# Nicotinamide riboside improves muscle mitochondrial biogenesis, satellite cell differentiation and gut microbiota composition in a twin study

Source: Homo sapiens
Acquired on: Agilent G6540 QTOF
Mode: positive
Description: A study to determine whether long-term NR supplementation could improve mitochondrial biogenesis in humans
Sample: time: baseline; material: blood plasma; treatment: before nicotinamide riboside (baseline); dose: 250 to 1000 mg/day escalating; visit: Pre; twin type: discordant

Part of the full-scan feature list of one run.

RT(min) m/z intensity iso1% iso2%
5.06 326.991 6.5e2 - -
5.06 204.132 5.2e2 - -
5.07 364.340 7.9e2 - -
5.07 435.320 4.7e2 - -
5.07 128.082 4.6e2 - -
5.07 300.204 4.4e2 - -
5.08 158.067 1.3e3 - -
5.08 311.314 4.6e2 - -
5.08 131.162 4.2e2 - -
5.08 384.348 4.0e2 - -
5.09 338.341 2.2e3 - -
5.09 226.951 1.7e3 - -
5.09 452.393 1.3e3 - -
5.09 168.124 7.0e2 - -
5.09 707.487 6.1e2 - -
5.10 241.155 1.8e3 - -
5.10 310.310 1.2e3 - -
5.10 222.113 7.5e2 - -
5.10 111.091 4.2e2 - -
5.10 242.222 4.0e2 - -
5.10 109.077 4.0e2 - -
5.11 140.069 1.9e3 - -
5.11 216.922 1.1e3 - -
5.11 298.025 8.3e2 - -
5.11 196.024 8.1e2 - -
5.11 392.290 4.5e2 - -
5.12 148.097 2.2e3 - -
5.12 162.692 4.2e2 - -
5.13 200.068 1.4e3 - -
5.13 82.945 8.5e2 - -
5.13 528.194 4.2e2 - -
5.14 228.022 2.2e3 - -
5.14 60.081 1.5e3 - -
5.14 217.993 1.4e3 - -
5.14 103.039 1.4e3 - -
5.14 355.036 1.1e3 - -
5.14 556.441 1.0e3 - -
5.14 294.938 1.0e3 - -
5.14 491.012 9.3e2 - -
5.14 365.066 8.5e2 - -
5.14 431.981 6.6e2 - -
5.14 406.124 6.3e2 - -
5.14 570.096 5.7e2 - -
5.14 421.956 4.9e2 - -
5.14 628.497 4.7e2 - -
5.14 362.926 4.6e2 - -
5.14 599.234 4.4e2 - -
5.15 154.026 2.0e3 - -
5.15 430.161 2.0e3 - -
5.15 363.995 1.2e3 - -
5.15 284.910 7.7e2 - -
5.15 386.122 6.5e2 - -
5.15 778.514 4.9e2 - -
5.15 408.179 3.9e2 - -
5.16 359.123 1.5e3 - -
5.16 501.198 7.1e2 - -
5.16 457.155 5.6e2 - -
5.16 416.143 5.2e2 - -
5.16 497.420 4.5e2 - -
5.16 541.448 4.4e2 - -
5.16 204.057 4.1e2 - -
5.17 119.016 1.1e3 - -
5.17 308.295 5.9e2 - -
5.18 136.043 8.8e2 - -
5.18 584.471 8.3e2 - -
5.18 223.154 6.9e2 - -
5.18 204.134 5.3e2 - -
5.18 171.149 4.2e2 - -
5.19 614.483 9.8e2 - -
5.19 339.344 5.9e2 - -
5.19 155.117 5.0e2 - -
5.19 384.349 5.0e2 - -
5.19 707.492 4.5e2 - -
5.19 215.134 4.3e2 - -
5.19 212.173 4.2e2 - -
5.20 109.075 5.2e2 - -
5.21 222.112 1.1e3 - -
5.21 483.407 9.6e2 - -
5.21 295.211 6.6e2 - -
5.21 172.108 5.8e2 - -
5.21 114.055 4.8e2 - -
5.21 498.402 4.0e2 - -
5.22 408.368 1.4e3 - -
5.22 435.322 6.5e2 - -
5.23 251.184 7.4e2 - -
5.23 600.472 7.2e2 - -
5.23 199.129 6.2e2 - -
5.23 571.465 5.2e2 - -
5.23 156.113 4.5e2 - -
5.25 245.160 1.5e3 - -
5.25 540.442 7.4e2 - -
5.25 322.286 5.0e2 - -
5.26 140.068 1.9e3 - -
5.26 205.066 1.5e3 - -
5.26 265.116 6.5e2 - -
5.26 559.515 5.7e2 - -
5.26 376.313 5.3e2 - -
5.26 210.159 4.8e2 - -
5.26 256.174 4.6e2 - -
5.26 217.105 4.6e2 - -
